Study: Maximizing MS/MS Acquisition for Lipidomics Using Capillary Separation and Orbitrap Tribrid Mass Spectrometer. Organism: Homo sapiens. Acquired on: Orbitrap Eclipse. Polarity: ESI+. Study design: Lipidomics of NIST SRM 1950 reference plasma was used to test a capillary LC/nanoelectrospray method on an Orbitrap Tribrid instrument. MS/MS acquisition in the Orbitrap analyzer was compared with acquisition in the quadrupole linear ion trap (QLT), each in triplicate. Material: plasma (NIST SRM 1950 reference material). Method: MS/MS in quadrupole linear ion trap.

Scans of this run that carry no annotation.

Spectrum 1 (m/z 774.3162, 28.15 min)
"M/Z","I(rel)"
"86.0250","7"
"146.9060","8"
"184.1030","100"
"185.1020","23"
"186.1320","16"
"315.3440","16"
"316.3030","17"
"385.1310","17"
"510.8410","5"
"571.6000","6"
"593.6420","10"
"635.6301","7"
"717.5710","8"
"733.5770","10"

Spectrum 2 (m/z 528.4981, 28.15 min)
"M/Z","I(rel)"
"56.9550","14"
"68.9450","11"
"85.9790","17"
"104.0301","73"
"110.9500","10"
"133.0510","24"
"184.0421","100"
"257.9860","15"
"285.3461","11"
"358.8100","13"
"469.2151","11"
"472.4401","15"
"510.1530","15"
"510.5100","19"

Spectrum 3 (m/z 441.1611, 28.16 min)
"M/Z","I(rel)"
"57.0320","8"
"94.9980","6"
"99.0360","100"
"123.0660","4"
"158.9630","12"
"180.9780","4"
"328.0010","8"
"329.0200","14"
"352.1270","42"
"356.9200","10"
"381.2120","20"
"384.1760","9"
"385.1300","28"

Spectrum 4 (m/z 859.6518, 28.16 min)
"M/Z","I(rel)"
"86.0580","6"
"184.0461","100"
"185.0320","36"
"186.0880","23"
"676.6440","12"

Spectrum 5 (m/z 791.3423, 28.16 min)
"M/Z","I(rel)"
"85.9830","7"
"184.0591","100"
"185.0640","16"
"316.2550","8"
"610.5300","5"
"652.6850","7"
"734.5560","8"

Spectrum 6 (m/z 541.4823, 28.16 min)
"M/Z","I(rel)"
"101.0280","20"
"104.1360","28"
"211.0740","16"
"285.1290","28"
"286.3460","48"
"313.3450","47"
"314.2480","28"
"342.3270","17"
"373.0831","16"
"384.9020","15"
"430.4360","18"
"483.3480","42"
"486.2690","24"
"524.4590","100"

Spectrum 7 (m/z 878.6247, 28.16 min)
"M/Z","I(rel)"
"86.0720","9"
"146.9590","22"
"184.0641","19"
"185.0760","4"
"389.4490","5"
"673.4940","5"
"695.6490","100"
"819.6021","31"

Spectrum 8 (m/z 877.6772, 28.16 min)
"M/Z","I(rel)"
"86.1210","7"
"184.0340","100"
"185.0500","31"
"186.0470","16"

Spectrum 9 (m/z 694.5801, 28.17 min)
"M/Z","I(rel)"
"184.0110","10"
"390.4600","9"
"392.4261","100"
"468.8370","5"
"495.3011","11"
"510.7811","5"
"525.9210","4"
"551.2471","7"
"552.9530","8"
"570.5420","8"
"607.4401","12"
"663.4140","6"

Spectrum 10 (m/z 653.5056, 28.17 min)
"M/Z","I(rel)"
"541.4191","37"
"597.4880","100"

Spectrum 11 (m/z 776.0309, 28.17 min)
"M/Z","I(rel)"
"119.1210","8"
"184.0690","27"
"294.3370","7"
"387.2810","100"
"392.3151","29"
"428.7660","13"
"470.9580","24"
"513.0190","30"
"516.7860","15"
"544.9041","16"
"555.0590","10"
"581.0030","22"
"607.9940","13"
"718.0380","21"

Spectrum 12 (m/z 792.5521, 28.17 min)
"M/Z","I(rel)"
"86.0920","6"
"184.1201","100"
"314.3101","11"
"315.3510","16"
"651.6420","8"
"733.5380","10"
"775.3940","6"

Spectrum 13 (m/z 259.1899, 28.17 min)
"M/Z","I(rel)"
"54.9660","51"
"69.0461","53"
"81.0151","40"
"83.0580","38"
"98.9930","100"
"101.1170","73"
"105.0060","31"
"111.0771","50"
"123.0520","89"
"139.1261","29"
"146.8261","30"
"148.9141","34"
"202.9580","32"
"217.1710","48"

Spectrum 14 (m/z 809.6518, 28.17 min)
"M/Z","I(rel)"
"86.0540","6"
"147.0141","5"
"184.0901","100"
"185.0320","13"
"626.6360","12"
"750.5980","6"

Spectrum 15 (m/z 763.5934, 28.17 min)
"M/Z","I(rel)"
"86.0370","4"
"184.0800","100"
"185.0661","42"
"186.0710","26"

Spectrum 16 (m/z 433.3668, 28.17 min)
"M/Z","I(rel)"
"56.9951","52"
"69.0030","33"
"71.0361","48"
"83.0991","44"
"85.0690","48"
"97.0580","44"
"119.1280","58"
"120.0330","37"
"135.1010","20"
"149.0430","22"
"151.0770","56"
"166.9830","100"
"177.0721","16"
"415.4960","28"

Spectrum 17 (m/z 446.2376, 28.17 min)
"M/Z","I(rel)"
"73.0220","24"
"74.0351","10"
"91.0380","19"
"99.0250","100"
"138.9850","14"
"148.9940","19"
"167.0550","15"
"185.1040","14"
"203.1040","36"
"204.0950","40"
"205.0920","16"
"341.9940","12"
"359.0210","27"
"359.9870","86"

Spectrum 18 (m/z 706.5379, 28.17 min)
"M/Z","I(rel)"
"86.0051","4"
"184.0491","100"
"185.0670","10"
"186.1431","4"

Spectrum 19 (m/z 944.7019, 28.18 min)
"M/Z","I(rel)"
"184.1320","9"
"224.1761","10"
"236.2681","100"
"236.7411","5"
"264.2930","14"
"572.6561","10"
"584.6620","7"
"602.6221","31"

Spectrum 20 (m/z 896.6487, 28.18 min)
"M/Z","I(rel)"
"81.0700","8"
"86.0571","24"
"95.1240","13"
"146.9870","29"
"184.1170","8"
"269.3300","4"
"691.6880","23"
"713.6240","100"
"714.0560","6"
"837.6071","85"

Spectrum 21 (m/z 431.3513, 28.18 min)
"M/Z","I(rel)"
"56.9070","15"
"70.9720","25"
"72.9930","17"
"85.0620","20"
"90.9970","24"
"133.0080","17"
"151.0220","18"
"165.0970","49"
"166.0630","25"
"167.0170","100"
"193.0171","15"
"207.1540","15"
"360.9320","37"
"361.2470","32"

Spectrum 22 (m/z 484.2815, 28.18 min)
"M/Z","I(rel)"
"254.9890","52"
"268.9120","27"
"270.8600","18"
"284.0560","9"
"337.0610","100"
"338.9570","22"
"353.0000","21"
"385.0551","9"
"415.1240","8"
"419.2271","67"
"420.8191","8"
"421.2070","32"
"429.3080","39"
"437.1280","7"

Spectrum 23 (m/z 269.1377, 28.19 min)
"M/Z","I(rel)"
"54.9320","35"
"56.9580","40"
"58.0191","8"
"69.0431","9"
"70.9930","25"
"88.0191","8"
"95.0840","9"
"98.9790","100"
"99.9910","57"
"158.1121","21"
"168.0291","12"
"196.1741","9"
"198.9650","8"
"227.9931","13"

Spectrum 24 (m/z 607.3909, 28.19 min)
"M/Z","I(rel)"
"383.1750","5"
"439.2501","31"
"495.2390","100"
"551.3410","46"

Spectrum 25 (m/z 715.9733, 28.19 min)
"M/Z","I(rel)"
"355.7710","20"
"383.7271","52"
"425.8660","54"
"440.6630","18"
"441.0310","22"
"467.8730","60"
"482.9140","42"
"510.0250","100"
"513.8280","35"
"541.8201","43"
"562.8420","19"
"577.9800","74"
"590.9860","26"
"605.0600","54"

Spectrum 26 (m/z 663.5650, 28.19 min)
"M/Z","I(rel)"
"439.2920","18"
"495.3570","100"
"551.3990","80"
"607.4550","45"

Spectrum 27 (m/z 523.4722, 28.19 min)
"M/Z","I(rel)"
"56.9241","6"
"71.0950","7"
"81.0920","4"
"85.0820","5"
"86.0461","5"
"95.0521","6"
"104.1151","71"
"184.0240","100"
"256.2921","15"
"268.3240","56"
"286.3061","8"
"506.4601","44"

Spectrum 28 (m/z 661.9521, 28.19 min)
"M/Z","I(rel)"
"203.2080","15"
"339.3151","88"
"340.3101","100"
"411.5060","28"
"411.8500","25"
"426.6540","31"
"453.6880","47"
"468.7531","39"
"482.7281","16"
"495.8720","64"
"510.9810","69"
"537.9030","85"
"619.7690","35"
"620.1870","32"

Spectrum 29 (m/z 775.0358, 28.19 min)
"M/Z","I(rel)"
"184.0591","90"
"184.9991","21"
"186.0891","8"
"314.3130","50"
"315.3120","100"
"509.8630","5"

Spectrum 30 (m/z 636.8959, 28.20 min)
"M/Z","I(rel)"
"313.1501","46"
"314.3710","35"
"315.3150","57"
"386.9730","38"
"400.6941","81"
"428.1940","34"
"428.8590","95"
"443.0050","38"
"470.9921","52"
"485.9760","38"
"512.0110","46"
"512.8171","62"
"554.9120","69"
"581.2230","100"

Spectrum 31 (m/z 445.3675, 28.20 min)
"M/Z","I(rel)"
"56.9820","9"
"71.0660","17"
"73.0151","25"
"91.0601","28"
"139.1040","19"
"149.0300","21"
"166.9751","17"
"185.0251","21"
"186.0271","9"
"203.1290","81"
"204.1230","45"
"225.0361","9"
"340.9600","18"
"359.0300","100"

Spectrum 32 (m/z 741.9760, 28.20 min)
"M/Z","I(rel)"
"86.0800","6"
"100.1090","5"
"183.9801","100"
"411.4570","6"
"411.8190","6"
"426.7750","6"
"468.7260","9"
"495.8250","12"
"509.9611","6"
"510.9470","9"
"524.9370","7"
"537.9210","34"
"619.9111","27"

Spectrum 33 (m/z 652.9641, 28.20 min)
"M/Z","I(rel)"
"384.7800","9"
"385.8430","13"
"401.8140","11"
"427.7410","20"
"442.7380","8"
"443.0410","8"
"469.8081","30"
"485.6970","10"
"511.8510","46"
"526.9480","31"
"554.0460","100"
"581.3270","45"
"585.7250","9"
"637.1340","18"

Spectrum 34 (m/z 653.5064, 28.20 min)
"M/Z","I(rel)"
"80.9381","5"
"88.0000","10"
"111.0431","4"
"264.2791","5"
"485.2740","5"
"514.5560","5"
"525.1860","5"
"542.3950","27"
"581.3150","18"
"597.4490","13"
"598.4700","100"
"636.6071","18"
"637.3101","16"

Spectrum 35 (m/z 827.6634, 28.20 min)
"M/Z","I(rel)"
"86.1010","9"
"146.9520","7"
"184.0901","100"
"185.0550","10"
"186.1110","4"
"645.6700","5"
"646.6041","25"
"770.5830","11"

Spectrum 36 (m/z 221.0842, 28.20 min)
"M/Z","I(rel)"
"57.0051","6"
"72.9880","17"
"74.9481","8"
"91.0110","17"
"93.0200","9"
"94.9870","4"
"109.1000","6"
"121.0290","4"
"138.9950","4"
"148.8931","100"
"177.0780","6"
"205.1301","4"
"209.1140","10"

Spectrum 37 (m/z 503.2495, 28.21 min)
"M/Z","I(rel)"
"86.1160","13"
"121.0240","13"
"166.9480","15"
"254.9521","28"
"269.0050","19"
"270.9241","13"
"299.0670","56"
"337.0750","98"
"339.2921","16"
"353.0221","12"
"358.8871","14"
"419.2510","100"
"421.1270","46"
"421.4410","13"

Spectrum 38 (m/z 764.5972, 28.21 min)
"M/Z","I(rel)"
"85.1100","4"
"86.1221","4"
"102.0650","22"
"146.9720","5"
"183.9991","100"
"185.0381","30"
"186.0650","22"
"607.3750","5"
"623.4501","14"
"705.5500","11"

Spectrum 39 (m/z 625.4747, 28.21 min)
"M/Z","I(rel)"
"81.0570","22"
"95.0650","24"
"149.0090","18"
"221.0450","37"
"222.0950","22"
"225.0811","40"
"239.1170","38"
"240.1671","24"
"295.0750","24"
"296.0960","17"
"298.9920","20"
"339.3611","71"
"513.3470","100"
"569.4210","100"

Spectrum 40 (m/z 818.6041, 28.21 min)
"M/Z","I(rel)"
"86.0820","10"
"146.8911","10"
"184.0271","100"
"613.6320","7"
"635.5670","25"
"759.5701","46"

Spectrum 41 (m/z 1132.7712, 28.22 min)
"M/Z","I(rel)"
"184.0391","6"
"250.0590","5"
"262.1731","74"
"264.2570","100"
"265.0400","5"
"280.1570","4"
"282.2740","8"
"502.0760","5"
"563.1890","5"
"610.5850","15"
"613.1301","8"
"628.6041","37"
"952.6171","6"
"952.9280","4"

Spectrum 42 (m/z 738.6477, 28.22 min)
"M/Z","I(rel)"
"86.0900","6"
"146.9161","4"
"184.0480","100"
"185.0380","31"
"186.0960","7"
"313.2411","7"
"363.2910","14"
"599.5670","13"
"681.5510","8"

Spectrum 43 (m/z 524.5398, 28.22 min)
"M/Z","I(rel)"
"86.0660","4"
"104.1230","73"
"184.0551","100"
"256.2110","16"
"268.3191","48"
"286.2711","10"
"341.2711","4"
"398.6790","4"
"506.5331","46"

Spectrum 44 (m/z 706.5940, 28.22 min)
"M/Z","I(rel)"
"86.0671","4"
"184.1310","100"
"185.0380","12"
"186.0080","6"
"706.5891","13"

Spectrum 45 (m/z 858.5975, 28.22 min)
"M/Z","I(rel)"
"86.0851","8"
"184.0540","100"
"185.0580","24"
"186.0470","8"
"675.5700","15"
"799.6270","8"

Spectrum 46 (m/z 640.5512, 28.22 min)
"M/Z","I(rel)"
"74.0390","49"
"97.0860","2"
"528.2020","3"
"528.5700","4"
"584.3721","21"
"622.8511","2"
"640.5530","100"

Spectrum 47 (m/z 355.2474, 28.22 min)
"M/Z","I(rel)"
"56.9931","21"
"72.9710","63"
"85.0060","4"
"91.0980","66"
"95.0540","4"
"109.0200","6"
"149.1030","5"
"164.9680","7"
"197.1890","4"
"249.1821","22"
"267.1201","11"
"268.9041","13"
"277.1920","7"
"285.0230","100"

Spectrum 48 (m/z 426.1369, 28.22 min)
"M/Z","I(rel)"
"56.9070","9"
"99.0561","5"
"101.0240","14"
"123.0720","6"
"184.1331","6"
"210.9741","6"
"228.9500","100"
"230.9030","6"
"270.9990","79"
"289.2120","7"
"349.0100","17"
"355.7530","45"
"356.1890","20"
"383.7580","19"

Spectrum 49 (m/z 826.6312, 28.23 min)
"M/Z","I(rel)"
"86.0991","13"
"146.9631","8"
"184.0650","100"
"185.0300","18"
"186.0011","7"
"645.5300","44"
"769.5590","18"

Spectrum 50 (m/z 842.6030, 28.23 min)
"M/Z","I(rel)"
"86.1050","14"
"146.9211","23"
"184.0580","35"
"185.1431","7"
"186.0491","6"
"307.2650","6"
"659.5860","52"
"783.5911","100"

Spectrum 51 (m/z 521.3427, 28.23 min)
"M/Z","I(rel)"
"57.0430","7"
"81.0470","8"
"109.0440","6"
"184.0390","100"
"185.0440","30"
"223.0440","7"
"264.2000","14"
"265.2760","19"
"298.9550","7"
"301.0580","10"
"409.0340","6"
"461.2350","6"
"465.3710","31"
"503.4360","26"

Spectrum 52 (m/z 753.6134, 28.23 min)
"M/Z","I(rel)"
"184.0141","100"
"185.0271","30"
"186.0701","12"
"570.5750","10"

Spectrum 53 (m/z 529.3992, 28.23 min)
"M/Z","I(rel)"
"104.1360","76"
"184.0260","100"
"346.3020","4"
"511.4530","21"

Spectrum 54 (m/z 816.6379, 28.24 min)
"M/Z","I(rel)"
"86.0881","6"
"184.0750","100"
"185.0661","24"
"186.0551","11"
"633.6271","5"
"757.5170","9"

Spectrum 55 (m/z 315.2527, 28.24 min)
"M/Z","I(rel)"
"54.9011","31"
"56.9021","30"
"68.9780","14"
"71.0831","36"
"81.0041","20"
"91.0490","27"
"92.0140","14"
"97.0751","18"
"121.1080","37"
"139.1151","100"
"149.0640","27"
"185.0511","25"
"203.0690","75"
"226.1320","32"

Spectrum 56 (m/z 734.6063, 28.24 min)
"M/Z","I(rel)"
"184.0310","100"
"185.0350","29"
"186.0420","12"
"495.2621","5"
"551.3810","10"
"607.4290","8"
"663.4810","5"

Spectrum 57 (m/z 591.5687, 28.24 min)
"M/Z","I(rel)"
"69.0210","4"
"71.0680","5"
"81.0660","7"
"89.0940","4"
"195.0520","4"
"299.2711","100"
"332.3330","97"
"479.2231","6"
"535.4100","12"
"556.5960","70"

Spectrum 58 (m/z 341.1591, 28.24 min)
"M/Z","I(rel)"
"54.9451","14"
"57.0490","15"
"67.0280","5"
"69.0550","8"
"71.0500","6"
"73.0100","74"
"83.0951","4"
"91.0691","72"
"95.1030","8"
"97.0941","6"
"99.0810","100"
"108.9860","5"
"285.1980","4"
"324.9460","32"

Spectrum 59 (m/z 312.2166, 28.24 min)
"M/Z","I(rel)"
"56.9380","87"
"69.0361","100"
"81.0400","41"
"83.0501","56"
"93.0471","28"
"95.0471","63"
"97.0740","65"
"121.0270","27"
"135.1681","35"
"136.0980","34"
"221.0410","27"
"222.0620","53"
"240.0430","71"
"249.1260","38"

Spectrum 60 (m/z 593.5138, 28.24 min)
"M/Z","I(rel)"
"69.0160","8"
"81.0260","11"
"83.0421","12"
"95.1030","16"
"97.0620","11"
"109.1200","6"
"121.0370","14"
"135.0260","15"
"265.2900","12"
"300.2360","11"
"311.3061","50"
"339.2640","49"
"558.6850","8"
"575.5291","100"
